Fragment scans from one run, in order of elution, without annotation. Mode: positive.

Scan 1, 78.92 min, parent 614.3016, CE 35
++++, over 70% | 595.4378
+++, 30 to 70% | 462.2073	596.2719
++, 10 to 30% | 420.0900	448.7582	461.4597	527.4143	549.7626	568.3853	597.2352
+, up to 10% | 356.3255	367.3189	418.4534	421.2607	429.1672	450.6615	553.7421	598.2889

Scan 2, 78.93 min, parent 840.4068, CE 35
++++, over 70% | 711.3303
++, 10 to 30% | 371.2331	413.2639	565.4067	694.3029	765.4418
+, up to 10% | 415.4106	499.5728	500.4852	507.3868	517.3416	591.4874	608.3839	710.6884	822.4801

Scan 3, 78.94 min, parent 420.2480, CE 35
++++, over 70% | 401.2941	402.2728
+++, 30 to 70% | 273.1889
++, 10 to 30% | 221.1435	225.1160	249.0909	267.1972	274.1783	290.2374	291.2384	308.2324	373.2957	374.2651	375.3579	383.3238	384.2885	391.4446	403.2523

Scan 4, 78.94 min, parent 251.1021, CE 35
++++, over 70% | 121.9945	234.0609
+++, 30 to 70% | 130.0562	140.0600	233.0765
++, 10 to 30% | 205.0782	206.1270
+, up to 10% | 178.0953	188.0959	192.0552	223.2323

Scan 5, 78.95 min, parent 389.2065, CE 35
++++, over 70% | 237.0955
+++, 30 to 70% | 371.2490
++, 10 to 30% | 361.3716	372.2791
+, up to 10% | 209.1681	219.0693	326.2026

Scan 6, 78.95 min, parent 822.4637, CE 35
++++, over 70% | 804.5226
+++, 30 to 70% | 658.5184
++, 10 to 30% | 403.2870	459.0275	517.1167	549.4872	559.6034	561.6723	579.3575	601.0628	644.4551	648.4996	660.2812	748.8152	785.6461	786.5679	803.2569	808.2994

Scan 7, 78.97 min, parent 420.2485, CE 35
++++, over 70% | 401.2960	402.2552
+++, 30 to 70% | 273.1859
++, 10 to 30% | 221.0536	225.1041	249.0446	267.0813	274.1653	290.0817	373.3111	374.2560	375.2704	383.2711	384.2858	391.2968	403.2546
+, up to 10% | 190.0853	356.2087

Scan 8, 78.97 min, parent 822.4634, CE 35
++++, over 70% | 804.6060
+++, 30 to 70% | 494.1923	675.7819	683.5287	795.7105
++, 10 to 30% | 491.7854	534.4896	626.4753	640.9728	645.5910	676.6807	693.0287	704.2914	749.4520	778.7696	789.4320	794.2361	803.3383

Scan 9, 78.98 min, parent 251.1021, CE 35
++++, over 70% | 121.9520	234.0627
+++, 30 to 70% | 130.0361	139.9686	233.0739
++, 10 to 30% | 205.0245	206.1142
+, up to 10% | 178.0765	192.0397	216.1517	223.1212

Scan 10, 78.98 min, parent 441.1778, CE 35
++++, over 70% | 380.2450	397.2042	424.2176
+++, 30 to 70% | 299.3160	422.2791	423.4723
++, 10 to 30% | 367.7897	369.2871	395.3635
+, up to 10% | 338.2242	398.0616	405.3465	419.1209	431.9821

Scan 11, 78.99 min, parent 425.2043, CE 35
++++, over 70% | 381.3113	408.2258
++, 10 to 30% | 229.1271	364.2656	407.4629

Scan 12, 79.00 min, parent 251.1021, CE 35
++++, over 70% | 121.9758	234.1506
+++, 30 to 70% | 130.0401	233.0809
++, 10 to 30% | 140.0983	205.0368	206.0208
+, up to 10% | 180.0969	192.0251	216.0996	223.1203

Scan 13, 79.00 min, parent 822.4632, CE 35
++++, over 70% | 804.5699
+++, 30 to 70% | 371.3181	450.5308	515.2227	628.4228	678.4465	724.9684	732.5582	760.3672	781.3641	786.8346	789.6387	801.0235	803.5955	805.5577
++, 10 to 30% | 499.4250	561.2772	667.3153

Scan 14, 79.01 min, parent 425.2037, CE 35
++++, over 70% | 381.2869	408.2417
++, 10 to 30% | 229.1627	364.2992	407.4298

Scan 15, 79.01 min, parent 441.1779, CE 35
++++, over 70% | 380.2024	397.2827	424.2350
+++, 30 to 70% | 395.3029	422.4423	423.4058
++, 10 to 30% | 299.2812	338.2779	365.1791
+, up to 10% | 311.2452	353.7382	367.7871	369.3992	370.3088	377.1768	389.3219	399.7149	413.0681

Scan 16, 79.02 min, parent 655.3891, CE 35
++++, over 70% | 636.8958	637.6990
+++, 30 to 70% | 610.6286
++, 10 to 30% | 323.0773	414.4202	451.3085	507.2428	525.4005	554.6932	567.2406	569.3144	584.7988	596.4615	623.7415	625.4293	627.8843	638.7624	646.5922

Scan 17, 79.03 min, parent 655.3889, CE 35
++++, over 70% | 636.7498	637.5366
+++, 30 to 70% | 423.2366
++, 10 to 30% | 367.2354	392.7867	397.3326	436.5070	441.3267	568.3958	575.9446	590.6114	595.4526	610.5789	619.5566	622.5705
+, up to 10% | 337.0957	473.3815	481.3141

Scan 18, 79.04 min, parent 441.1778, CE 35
++++, over 70% | 423.3711	424.3092
+++, 30 to 70% | 380.2838	397.2853	422.2795
++, 10 to 30% | 299.2695	367.6698	395.2892
+, up to 10% | 300.3323	338.1467	369.2842	377.4014	396.3936	398.2257	405.2643	408.0694	409.1980	411.0619

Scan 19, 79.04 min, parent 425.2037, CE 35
++++, over 70% | 381.3500	408.2329
++, 10 to 30% | 229.1761	364.2657

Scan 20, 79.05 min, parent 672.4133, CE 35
++++, over 70% | 653.7244
+++, 30 to 70% | 637.4673	654.4972
++, 10 to 30% | 288.1398	417.3452	505.5291	510.1381	538.2419	542.5824	594.9857	611.4348	619.0546	627.5967	633.2501	644.4310
+, up to 10% | 328.1913	484.4964	655.4877

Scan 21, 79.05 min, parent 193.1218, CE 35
++++, over 70% | 147.0187
+++, 30 to 70% | 175.0327
++, 10 to 30% | 136.9516
+, up to 10% | 104.9791	123.0227	149.1594	165.0234

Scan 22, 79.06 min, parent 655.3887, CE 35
++++, over 70% | 636.7241	637.6238
+++, 30 to 70% | 619.3517
++, 10 to 30% | 373.4131	386.2615	437.2682	469.4683	513.3086	539.7839	564.7643	595.4274	610.7003	611.6617	623.7194	627.6302
+, up to 10% | 324.2236	460.8024	638.5761

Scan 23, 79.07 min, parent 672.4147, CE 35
++++, over 70% | 653.6803
+++, 30 to 70% | 500.1733	654.4725	655.4606
++, 10 to 30% | 375.2336	411.2847	443.4707	481.9982	515.3297	541.0402	542.3799	556.6522	598.7454	599.3719	626.5323	636.5291	640.1896	641.6848

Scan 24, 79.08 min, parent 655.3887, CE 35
++++, over 70% | 637.8206
+++, 30 to 70% | 455.3691	500.5920	638.7911
++, 10 to 30% | 400.2896	405.3592	407.0891	414.3408	439.2078	447.0103	456.1177	494.3259	498.2652	535.6227	579.4365	589.5009	619.6738	635.2313

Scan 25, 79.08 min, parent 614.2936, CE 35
++++, over 70% | 595.5026	596.5497
+++, 30 to 70% | 554.0908
++, 10 to 30% | 251.2050	299.2013	345.3671	359.8287	381.4034	425.4396	457.4974	460.4948	481.3821	540.4165	556.0015	571.5573	581.3749	585.2650	597.6218

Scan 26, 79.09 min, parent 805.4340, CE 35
++++, over 70% | 768.4879	786.7256	787.7266	788.5414
+++, 30 to 70% | 402.3824	591.3984	625.2357	738.9461	743.0709	781.8407	796.6147
++, 10 to 30% | 457.1410	567.5668	568.4652	604.4966	629.0611	678.5593	763.3627

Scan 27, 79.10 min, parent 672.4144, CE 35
++++, over 70% | 654.5189
+++, 30 to 70% | 653.4938	655.4418
++, 10 to 30% | 322.2236	400.7791	449.9345	454.1749	457.2633	533.1620	551.4664	589.2354	591.2366	597.5516	611.0301	612.5290	637.2470	639.3788	649.9962

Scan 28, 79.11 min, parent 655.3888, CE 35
++++, over 70% | 637.5791	638.5836
+++, 30 to 70% | 414.3088	610.9203	639.4344
++, 10 to 30% | 401.1453	428.7733	483.3563	500.4926	517.4771	527.4711	540.1840	584.5812	598.4512	601.7231	619.2276	624.9222	628.5378

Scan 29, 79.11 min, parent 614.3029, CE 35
++++, over 70% | 595.5851	596.5711
+++, 30 to 70% | 555.2231	577.4641
++, 10 to 30% | 392.7426	405.3382	414.1498	441.3652	473.4570	499.7696	525.3826	539.6539	563.2418	565.2485	566.8194	567.9886	578.4681	587.6324

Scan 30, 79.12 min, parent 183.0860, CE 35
++++, over 70% | 164.9731
+++, 30 to 70% | 146.9701
++, 10 to 30% | 128.9237
+, up to 10% | 141.8938

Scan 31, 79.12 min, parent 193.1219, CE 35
++++, over 70% | 147.0025
+++, 30 to 70% | 175.0629
++, 10 to 30% | 137.0746
+, up to 10% | 105.0222	123.0862	149.0562	165.1039

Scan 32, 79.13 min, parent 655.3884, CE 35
++++, over 70% | 637.6677	638.6212
+++, 30 to 70% | 414.2836	526.4894	639.3372
++, 10 to 30% | 334.3043	401.7292	441.4098	483.2289	492.3447	499.9965	539.3884	553.4783	581.1218	595.8681	609.7054	619.1630	620.6961

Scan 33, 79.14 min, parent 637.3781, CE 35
++++, over 70% | 313.3774
+++, 30 to 70% | 457.4479
++, 10 to 30% | 428.3820	475.3774	618.7397
+, up to 10% | 409.2570	427.2892	439.2939	591.3015	592.4079	604.5038	619.5447

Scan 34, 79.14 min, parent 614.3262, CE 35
++++, over 70% | 596.4629
+++, 30 to 70% | 441.3499	549.1827	569.2322	581.3464	595.5566	597.4930
++, 10 to 30% | 271.1307	338.0664	469.2552	475.5438	509.2535	532.4783	555.5541	570.4421	577.3671	585.9943	590.6671

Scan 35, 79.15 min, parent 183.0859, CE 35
++++, over 70% | 164.9996
+++, 30 to 70% | 146.9889
++, 10 to 30% | 129.0242
+, up to 10% | 141.9880

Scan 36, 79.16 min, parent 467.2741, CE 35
++++, over 70% | 403.3022	435.3154
+++, 30 to 70% | 404.3838	436.3023
+, up to 10% | 386.3265

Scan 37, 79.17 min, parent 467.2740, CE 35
++++, over 70% | 403.3330	435.2927
++, 10 to 30% | 386.2835

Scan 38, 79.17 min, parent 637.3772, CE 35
++++, over 70% | 313.3561
+++, 30 to 70% | 457.2809
++, 10 to 30% | 427.3740	439.3329	475.2761	604.6531	618.7278
+, up to 10% | 397.2174	409.2973	428.3937

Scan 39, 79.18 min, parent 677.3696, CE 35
++++, over 70% | 515.4656
+, up to 10% | 365.1807	516.3739

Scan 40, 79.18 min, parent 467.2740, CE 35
++++, over 70% | 403.2970	435.3181
+++, 30 to 70% | 404.3208	436.3170
+, up to 10% | 386.3573	418.3752

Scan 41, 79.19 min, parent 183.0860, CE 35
++++, over 70% | 164.9974
+++, 30 to 70% | 146.9543
++, 10 to 30% | 129.0331	141.9950
+, up to 10% | 69.0193

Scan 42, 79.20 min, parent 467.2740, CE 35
++++, over 70% | 403.3161	435.2939
++, 10 to 30% | 386.2327

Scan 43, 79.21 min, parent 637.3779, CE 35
++++, over 70% | 313.2870
+++, 30 to 70% | 457.2959
++, 10 to 30% | 439.0154	475.4560	619.3604
+, up to 10% | 383.4144	397.3962	409.3190	427.3839	428.3493	618.5425

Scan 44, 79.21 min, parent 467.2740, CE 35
++++, over 70% | 403.3407	435.3429
+++, 30 to 70% | 404.3138	436.4076
+, up to 10% | 386.3368	387.2289	418.3150	450.3171

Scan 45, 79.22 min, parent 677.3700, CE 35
++++, over 70% | 515.4011
+, up to 10% | 365.2131	516.5775

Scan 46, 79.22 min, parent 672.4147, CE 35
++++, over 70% | 654.7932	655.5560
+++, 30 to 70% | 600.0192
++, 10 to 30% | 277.1419	285.2820	300.2887	391.4338	397.4860	443.3472	482.9073	509.9733	514.4298	553.3685	574.5485	613.3333	626.9080	629.3226	637.5732

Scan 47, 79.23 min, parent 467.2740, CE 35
++++, over 70% | 403.3116	435.3049
+, up to 10% | 338.3463	386.3975

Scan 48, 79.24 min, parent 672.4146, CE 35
++++, over 70% | 655.6680
+++, 30 to 70% | 573.4935	587.2854	637.4175	654.9597
++, 10 to 30% | 353.3293	356.2275	371.4235	453.2573	531.1760	537.5717	561.3810	599.9847	627.2917	639.3157	641.2075	645.4761	652.4581

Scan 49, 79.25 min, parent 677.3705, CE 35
++++, over 70% | 515.4838
+, up to 10% | 365.2821	516.4683

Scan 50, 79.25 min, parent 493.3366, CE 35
++++, over 70% | 457.2577
+++, 30 to 70% | 475.4723
++, 10 to 30% | 205.0585	303.2722	337.0865	364.2393	419.2568	423.2813	433.3866	435.1651	446.9237	448.1789	473.7570	474.6810	476.3013	477.2626	483.6569	484.5678

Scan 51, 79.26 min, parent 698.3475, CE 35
++++, over 70% | 551.3851
+++, 30 to 70% | 569.3890
++, 10 to 30% | 391.3080	623.4407	680.4088

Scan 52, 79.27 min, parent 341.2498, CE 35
++++, over 70% | 323.2461
+, up to 10% | 135.0905	193.1490	247.2519

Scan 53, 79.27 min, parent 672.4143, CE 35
++++, over 70% | 654.9578	655.7173
+++, 30 to 70% | 585.4617	612.6635	645.4951	651.5161	656.4268
++, 10 to 30% | 360.3880	459.3011	494.5192	515.3669	534.5568	541.5035	547.9604	587.3370	599.0771	627.2036	628.6721

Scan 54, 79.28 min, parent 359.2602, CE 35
++++, over 70% | 342.2798
+++, 30 to 70% | 208.1160	341.3038
++, 10 to 30% | 148.0687	162.0704	207.0793	234.1844	260.1646	272.2825	276.2037	300.2366	324.2930	343.3247
+, up to 10% | 188.1886	206.1154	282.1258	331.3035	332.3480

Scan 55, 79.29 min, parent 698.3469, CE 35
++++, over 70% | 551.4036
+++, 30 to 70% | 569.3980
++, 10 to 30% | 568.7762	623.3745	679.6536	680.5834
+, up to 10% | 390.8448	423.1566

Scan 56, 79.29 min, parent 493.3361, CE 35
++++, over 70% | 457.2535	475.3460
+++, 30 to 70% | 433.3042
++, 10 to 30% | 338.1885	393.2584	395.3504	397.7934	447.3029	452.0195	474.4102	476.2933	483.7491	484.8004
+, up to 10% | 203.0363	420.3734	434.3274	435.4838	451.1714

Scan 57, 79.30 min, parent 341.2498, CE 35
++++, over 70% | 323.2591
+, up to 10% | 247.3041

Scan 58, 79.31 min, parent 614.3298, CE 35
++++, over 70% | 596.3690
+++, 30 to 70% | 481.4126	581.7350	595.4763	597.2554
++, 10 to 30% | 281.2085	327.1119	349.2529	355.3183	385.8383	394.4058	507.3101	533.1157	539.2117	552.7537	565.0378	577.8179	593.8375

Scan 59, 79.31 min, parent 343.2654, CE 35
++++, over 70% | 325.3297
++, 10 to 30% | 324.3255
+, up to 10% | 307.3063

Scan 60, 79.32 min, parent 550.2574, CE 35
++++, over 70% | 403.3046
+, up to 10% | 421.3328	475.3208	532.3759

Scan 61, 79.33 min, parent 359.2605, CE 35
++++, over 70% | 342.2409
+++, 30 to 70% | 341.3150	343.2746
++, 10 to 30% | 147.9908	162.1128	206.0952	207.0770	208.1671	234.1499	259.1027	260.0760	272.2431	276.3065	300.1946	314.2526	331.2888	332.3909
+, up to 10% | 324.3062

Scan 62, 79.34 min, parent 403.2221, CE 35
++++, over 70% | 386.2546
+++, 30 to 70% | 251.1023	375.3197	385.2780
++, 10 to 30% | 274.1959	347.3768	368.2751
+, up to 10% | 130.0451	262.2104	291.1706	340.2946	357.3163	358.2950	367.4142

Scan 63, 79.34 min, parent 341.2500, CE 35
++++, over 70% | 323.2748
+, up to 10% | 135.0988	247.2473

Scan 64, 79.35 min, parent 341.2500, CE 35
++++, over 70% | 325.3086

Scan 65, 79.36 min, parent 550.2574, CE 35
++++, over 70% | 403.3012
+, up to 10% | 421.1344	475.3369	532.3595

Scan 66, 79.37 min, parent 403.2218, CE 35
++++, over 70% | 385.4756	386.2856
+++, 30 to 70% | 251.1444	375.2511
++, 10 to 30% | 274.2403	347.4222	357.2913	368.3359	384.6962
+, up to 10% | 233.1296	262.1731	279.1360	283.3114	291.2634	340.2408	358.2519

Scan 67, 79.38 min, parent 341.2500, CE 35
++++, over 70% | 325.3324

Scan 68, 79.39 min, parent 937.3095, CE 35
++++, over 70% | 918.3624
+++, 30 to 70% | 701.3577	742.3812	799.5115	816.0565	843.3517	873.9031	893.6463	900.8051	919.3033
++, 10 to 30% | 577.1646	747.6782	789.5682	797.2358	805.7939	807.7952	817.6609	892.5336

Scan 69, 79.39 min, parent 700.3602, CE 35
++++, over 70% | 571.5339	682.5140
+++, 30 to 70% | 552.4769	553.5784	566.3243	570.7302
++, 10 to 30% | 293.2979	393.4289	569.4179	625.4900	681.5658
+, up to 10% | 274.2150	321.2845	392.4223	427.2614	458.3054	624.5959	653.8420

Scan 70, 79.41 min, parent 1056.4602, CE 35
++++, over 70% | 1038.6736
+++, 30 to 70% | 764.4777	909.4875
++, 10 to 30% | 599.3624	617.3892	635.3577	746.5031	891.4666	927.5636	994.6471	1020.6689	1037.8955
+, up to 10% | 404.1358	491.2166	651.5107	873.5790	926.8629	976.7124

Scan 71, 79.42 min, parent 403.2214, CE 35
++++, over 70% | 385.2627	386.2685
+++, 30 to 70% | 251.1837	375.3775
++, 10 to 30% | 274.1966	340.2944	347.2126	357.2867	358.3265	368.2294
+, up to 10% | 233.1016	262.2726	273.1359	283.3419	291.2056

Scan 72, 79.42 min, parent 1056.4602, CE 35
++++, over 70% | 1038.4888
++, 10 to 30% | 599.3192	617.3593	746.3839	764.3698	891.4696	909.4530	1020.5247	1039.4766
+, up to 10% | 343.1478	404.3319	635.4661	747.5341	873.3577	910.5497	927.4438	994.6017	1021.5398

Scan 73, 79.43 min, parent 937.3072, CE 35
++++, over 70% | 799.4023
+++, 30 to 70% | 800.4282	893.5911	919.4719
++, 10 to 30% | 321.2023	432.9108	517.5745	589.6346	631.5794	634.8248	680.5120	809.9075	876.3814	877.2910	901.3410	909.3943	920.1323	921.5839

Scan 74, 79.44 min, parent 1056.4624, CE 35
++++, over 70% | 1038.5760
+++, 30 to 70% | 764.5061
++, 10 to 30% | 599.4934	617.3466	635.0602	746.4682	891.4399	909.6198	927.4994	1020.5969	1037.8425
+, up to 10% | 314.1930	343.1765	404.1718	455.3161	473.3264	542.2039	873.6638

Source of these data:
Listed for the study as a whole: Petroselinum crispum, blank sample
Mass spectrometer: LTQ-FT (Thermo Fisher Scientific)
This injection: cultivar: Paramount; organism: Petroselinum crispum; treatment: cultivation shelf grown; tissue: root
Study: LC-MS analysis of parsley
